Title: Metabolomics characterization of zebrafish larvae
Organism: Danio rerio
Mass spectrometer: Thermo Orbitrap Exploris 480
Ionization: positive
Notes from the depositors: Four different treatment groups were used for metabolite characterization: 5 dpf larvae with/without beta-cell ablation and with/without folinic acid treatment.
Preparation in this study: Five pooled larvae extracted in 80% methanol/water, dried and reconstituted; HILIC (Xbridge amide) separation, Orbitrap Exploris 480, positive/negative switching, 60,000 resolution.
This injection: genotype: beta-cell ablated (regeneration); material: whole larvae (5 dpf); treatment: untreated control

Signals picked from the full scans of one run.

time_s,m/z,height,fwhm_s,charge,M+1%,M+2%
441,153.071,1.1e7,5,-,-,-
441,136.064,7.9e6,5,-,-,-
441,130.050,7.4e6,5,1,6,-
441,89.055,3.2e6,5,-,-,-
441,102.055,2.3e6,4,-,-,-
441,132.077,1.9e6,6,-,-,-
441,634.115,1.8e6,4,1,17,-
441,152.068,1.7e6,5,-,-,-
441,365.110,1.4e6,5,-,-,-
441,322.077,3.8e6,6,-,-,-
441,213.040,1.7e6,6,-,-,-
442,726.221,1.7e6,4,-,-,-
443,515.186,1.4e7,5,1,6,2
443,514.183,2.8e6,5,-,-,-
443,104.071,2.6e6,7,1,5,-
443,114.066,1.2e6,5,1,6,-
443,304.150,3.2e8,5,1,1,1
443,303.146,6.1e7,5,-,-,-
443,302.143,1.3e7,5,-,-,-
443,607.292,4.7e6,3,-,-,-
443,301.140,2.5e6,5,-,-,-
443,606.289,1.8e6,4,-,-,-
443,326.132,1.5e6,5,-,-,-
443,286.139,1.3e6,5,-,-,-
443,268.128,9.8e5,5,-,-,-
443,200.120,9.1e5,5,-,-,-
445,428.037,4.5e6,9,1,13,-
445,134.045,3.4e6,5,1,6,-
445,162.076,3.8e6,4,1,6,-
445,229.118,1.6e6,6,-,-,-
445,336.080,1.4e6,3,-,-,-
445,192.097,1.4e6,5,-,-,-
445,772.132,1.1e6,4,-,-,-
445,233.113,1.1e6,4,1,11,-
445,487.128,1.1e6,4,-,-,-
445,256.082,9.3e5,5,1,11,-
445,285.085,7.8e5,3,-,-,-
446,257.141,1.9e7,3,-,-,-
446,692.166,7.5e6,4,1,2,3
446,664.117,5.4e6,4,1,26,6
446,269.073,5.3e6,4,-,-,-
446,256.137,3.4e6,3,-,-,-
446,691.164,3.1e6,4,-,-,-
446,219.116,1.6e6,7,1,12,-
446,259.129,1.6e6,5,1,26,-
446,259.156,1.3e6,4,-,-,-
446,690.161,9.4e5,4,-,-,-
446,319.100,9.0e5,4,-,-,-
447,243.026,1.6e6,4,1,7,-
447,219.134,5.7e6,4,1,9,-
447,110.027,3.3e6,4,-,-,-
447,242.122,1.7e6,3,-,-,-
447,261.037,1.3e6,5,-,-,-
447,81.045,1.2e6,22,-,-,-
447,219.098,1.0e6,4,-,-,-
447,320.157,9.1e5,3,-,-,-
448,508.003,1.9e7,5,1,12,4
448,204.134,1.9e7,8,1,9,1
448,203.139,3.7e6,5,1,3,46
448,523.022,2.2e6,6,-,-,-
448,94.062,2.0e6,2,-,-,-
448,176.128,1.7e6,5,1,11,-
448,161.092,1.5e6,3,1,8,-
448,225.016,1.2e6,4,1,8,-
448,627.950,9.2e5,5,1,25,17
449,277.097,3.3e6,4,1,9,7
449,529.972,1.9e6,5,1,22,15
449,362.156,1.7e6,5,1,17,-
449,215.139,1.3e6,5,1,11,-
449,570.999,9.9e5,5,1,27,18
449,132.077,5.4e7,3,-,-,-
449,165.051,2.4e6,13,-,-,-
449,205.082,1.4e6,4,1,8,-
450,613.159,6.6e6,4,1,26,11
450,639.209,5.9e6,4,-,-,-
450,638.206,2.3e6,4,-,-,-
450,626.184,2.1e6,4,1,12,9
450,273.048,9.3e5,6,1,7,-
450,637.203,8.1e5,4,-,-,-
451,132.077,9.6e7,4,1,0,-
451,94.062,1.3e7,5,-,-,-
451,90.055,1.1e7,5,1,3,1
451,133.080,4.3e6,5,1,8,-
451,277.139,2.8e6,5,1,12,-
451,155.081,1.0e6,5,1,10,-
451,133.074,1.0e6,5,-,-,-
452,263.146,6.3e6,4,1,10,-
452,169.106,5.8e6,5,-,-,-
452,888.224,1.3e6,5,-,-,-
452,887.993,1.1e6,4,-,-,-
452,181.028,1.0e6,15,1,8,-
452,887.916,8.0e5,5,-,-,-
453,162.112,7.2e7,6,1,7,1
453,175.108,7.0e6,7,1,7,-
453,484.976,1.5e6,5,1,12,4
453,888.148,1.4e6,5,-,-,-
453,502.003,9.8e5,5,1,10,-
453,888.302,9.2e5,5,-,-,-
453,888.070,9.2e5,6,-,-,-
456,289.139,1.8e7,6,1,13,2
456,483.992,9.4e5,6,1,10,-
456,245.113,8.7e7,5,1,11,1
456,142.026,4.1e6,6,1,2,-
456,86.060,1.0e6,2,1,10,-
457,81.045,9.8e5,7,-,-,-
458,120.066,9.7e6,7,1,4,-
458,76.039,3.4e6,3,1,2,-
458,523.998,9.1e5,6,1,17,-
458,125.076,8.2e5,7,-,-,-
458,104.071,1.6e7,4,1,4,-
458,229.155,2.2e6,5,1,12,-
458,86.060,2.0e6,4,1,5,-
458,191.103,8.5e5,6,1,11,-
460,258.110,9.0e7,5,1,9,1
460,184.125,8.8e6,5,-,-,-
460,182.110,3.0e6,4,-,-,-
460,87.044,2.2e6,3,-,-,-
460,183.122,1.2e6,4,-,-,-
460,280.092,9.0e5,5,1,10,-
460,76.039,2.5e6,4,-,-,-
460,166.053,1.2e6,7,1,6,-
460,441.111,8.1e5,5,1,16,7
462,147.076,9.1e7,7,1,6,1
462,130.050,2.0e7,7,1,6,1
462,154.087,9.1e6,7,-,-,-
462,84.044,2.5e6,5,1,4,-
462,334.118,1.9e6,5,1,14,5
462,136.064,1.4e6,6,-,-,-
462,427.095,1.1e6,5,1,16,11
462,153.084,8.2e5,7,-,-,-
463,184.073,5.8e7,7,1,5,1
463,216.063,5.2e6,5,1,6,1
463,190.144,3.9e6,14,-,-,-
463,241.155,2.8e6,6,1,16,-
463,367.139,1.8e6,4,1,13,3
463,405.209,1.1e6,5,1,17,-
463,206.055,8.4e5,8,1,5,-
464,146.118,1.1e7,5,1,7,1
465,257.154,1.5e6,5,-,-,-
465,81.045,8.2e5,11,-,-,-
466,446.138,1.1e6,6,1,30,-
466,261.108,1.3e6,5,1,14,-
467,160.133,1.2e7,5,1,8,-
467,106.050,7.6e6,5,1,3,-
467,176.103,3.9e6,6,1,7,1
467,159.076,1.3e6,6,1,8,-
468,133.061,4.6e6,7,1,5,1
468,278.112,1.4e6,6,-,-,-
468,344.134,7.9e5,5,1,15,-
470,118.086,9.6e5,10,-,-,-
473,147.022,1.8e6,8,1,5,6
475,229.118,9.1e5,7,1,11,-
477,339.176,1.2e6,5,1,13,3
477,118.086,7.8e5,10,-,-,-
478,372.190,1.1e6,6,-,-,-
479,276.155,1.2e6,5,1,11,-
480,156.077,2.1e7,27,1,7,-
480,110.071,8.0e5,8,-,-,-
481,104.107,3.3e6,3,-,-,-
481,290.146,9.8e5,5,1,10,-
482,288.203,1.7e6,7,1,12,1
482,98.071,9.6e5,3,-,-,-
482,262.140,1.5e6,6,1,11,-
487,104.107,3.2e7,6,1,6,-
493,223.075,6.4e6,7,1,8,4
493,247.111,4.1e6,7,-,-,-
494,200.120,8.8e6,6,1,0,1
494,199.117,1.0e6,6,-,-,-
496,274.188,8.7e5,6,1,12,-
501,120.102,1.1e6,3,-,-,-
504,85.076,7.8e5,21,-,-,-
507,120.102,9.4e6,5,1,6,1
508,102.091,1.7e6,12,1,5,-
514,244.214,6.0e6,9,1,0,-
514,243.211,1.2e6,9,-,-,-
518,122.081,1.3e6,6,1,4,-
519,85.076,7.9e5,16,-,-,-
524,139.132,1.1e7,10,-,-,-
524,138.129,1.2e6,9,1,13,2
524,121.109,7.8e5,10,-,-,-
529,98.071,2.2e6,31,-,-,-
530,85.076,9.0e5,15,1,5,-
530,124.087,7.8e5,21,1,6,-
545,94.930,3.4e6,7,-,-,-
545,212.852,1.1e6,21,-,-,-
546,176.875,1.2e7,20,1,1,-
546,122.925,6.3e6,4,-,-,-
548,136.940,7.7e7,5,-,-,-
548,124.923,9.7e5,16,-,-,-
548,234.929,8.8e5,11,-,-,-
549,124.087,9.3e5,6,-,-,-
550,318.879,1.7e7,11,1,5,29
550,514.833,4.7e6,11,-,-,-
550,612.810,4.3e6,11,-,-,-
550,724.802,4.2e6,9,1,16,58
550,822.779,2.4e6,9,1,21,70
550,710.787,1.7e6,9,1,20,62
550,532.846,1.5e6,10,-,-,-
550,304.863,1.3e6,11,-,-,-
550,808.764,9.3e5,10,1,27,77
550,234.917,1.1e8,12,1,4,22
550,332.894,9.3e7,11,1,7,29
550,430.871,2.4e7,11,1,9,36
550,220.902,1.0e7,13,1,3,23
550,336.890,2.8e6,11,1,8,6
550,238.913,1.9e6,12,-,-,-
550,418.854,1.8e6,11,1,10,14
550,434.867,1.4e6,11,1,10,7
551,528.848,1.9e7,10,1,12,43
551,626.825,1.5e7,9,1,14,48
551,614.809,2.1e6,11,1,16,21
551,512.874,8.5e5,12,-,-,-
552,136.940,8.4e7,7,1,2,15
552,119.925,2.3e6,15,-,-,-
552,630.825,1.4e6,9,1,17,-
552,416.856,4.7e6,11,-,-,-
552,516.831,2.1e6,11,-,-,-
553,290.884,3.1e6,17,-,-,-
553,178.873,2.7e6,20,-,-,-
553,372.829,2.0e6,17,-,-,-
553,414.897,1.5e6,17,1,11,35
553,292.882,1.0e6,16,-,-,-
553,470.806,9.7e5,16,1,8,45
553,318.918,8.6e5,14,-,-,-
553,234.933,8.6e5,11,-,-,-
553,180.966,8.2e5,22,-,-,-
553,332.920,7.9e5,11,-,-,-
554,666.760,9.0e5,14,1,21,63
554,610.852,8.2e5,11,-,-,-
556,136.940,4.3e7,6,-,-,-
558,94.930,3.7e6,14,-,-,-
559,174.896,7.9e5,12,-,-,-
563,316.920,3.5e6,22,1,7,-
563,302.905,8.9e5,5,1,5,20
564,218.943,6.9e6,5,1,4,15
564,160.901,2.2e6,5,-,-,-
564,124.087,8.5e5,9,-,-,-
564,398.923,1.1e6,4,1,9,19
565,300.946,4.1e6,6,1,7,14
565,120.966,2.2e6,3,1,2,8
565,144.927,1.3e6,3,-,-,-
565,286.931,1.0e6,5,1,6,14
566,382.950,1.6e6,8,1,10,13
567,464.953,1.0e6,8,1,11,14
567,308.934,1.1e6,11,1,6,-
568,284.972,1.2e7,10,-,-,-
568,202.969,9.0e6,10,1,4,7
568,366.976,4.3e6,9,1,10,-
568,270.957,2.5e6,11,1,6,7
568,128.953,1.5e6,3,-,-,-
568,242.962,1.1e6,12,-,-,-
568,352.960,9.1e5,10,-,-,-
568,124.087,8.1e5,3,1,9,-
568,286.970,8.0e5,10,-,-,-
569,448.979,2.8e6,8,1,11,7
569,530.982,1.5e6,8,1,14,7
569,98.071,2.8e6,8,-,-,-
570,268.998,2.8e7,7,1,7,1
570,186.995,2.7e7,8,1,4,1
570,104.992,2.4e7,9,1,2,-
570,351.002,7.7e6,7,1,9,2
570,433.005,5.2e6,7,1,12,3
570,515.008,3.1e6,7,1,13,3
570,226.988,2.2e6,9,1,6,5
570,292.960,2.2e6,9,1,6,-
570,172.980,1.8e6,9,1,4,-
570,597.011,1.5e6,6,1,13,4
570,418.989,1.3e6,8,1,10,-
570,90.977,1.3e6,10,-,-,-
570,374.963,1.1e6,9,1,9,-
570,500.992,9.9e5,7,1,12,-
571,254.983,4.9e6,8,1,6,-
571,128.954,1.8e6,7,-,-,-
571,336.986,1.5e6,8,1,8,-
575,144.927,1.1e6,8,-,-,-
575,215.079,9.5e5,6,1,7,8
587,85.076,8.5e5,59,1,5,-
588,156.077,8.0e5,28,-,-,-
620,357.250,1.1e6,11,1,18,2
637,203.150,2.4e6,8,1,8,1
637,156.077,1.2e6,12,1,7,-
637,133.097,9.6e5,8,1,6,-
637,147.113,6.3e6,8,1,7,-
637,155.127,5.1e6,8,-,-,-
637,177.123,2.5e6,13,1,8,-
637,189.160,1.5e6,8,1,9,-
637,130.086,9.8e5,8,1,6,-
639,98.071,1.3e6,4,-,-,-
642,118.086,1.1e6,7,-,-,-
643,77.091,1.1e6,15,-,-,-
644,147.113,3.0e6,10,-,-,-
644,95.115,1.3e6,77,-,-,-
644,118.086,1.1e6,6,-,-,-
644,81.045,7.9e5,17,-,-,-
645,175.119,9.5e6,10,1,7,-
646,185.127,1.6e6,10,-,-,-
651,188.176,7.6e6,40,1,10,-
651,200.197,6.9e6,43,-,-,-
651,199.194,1.2e6,43,-,-,-
651,118.086,1.1e6,3,-,-,-
659,77.091,1.1e6,13,-,-,-
660,118.086,1.1e6,10,-,-,-
663,118.086,1.0e6,5,-,-,-
665,206.152,1.7e6,14,2,24,-
666,77.091,9.6e5,15,-,-,-
678,77.091,8.5e5,19,-,-,-
731,118.086,1.5e6,85,-,-,-
731,140.002,8.2e5,10,-,-,-
742,181.028,1.5e6,142,1,7,-
742,140.002,8.8e5,9,-,-,-
745,140.002,8.9e5,3,-,-,-
749,140.002,9.8e5,4,-,-,-
754,140.002,9.5e5,6,-,-,-
763,140.002,9.8e5,4,-,-,-
767,140.002,9.2e5,4,-,-,-
773,165.051,2.5e6,54,-,-,-
776,140.002,8.1e5,4,-,-,-
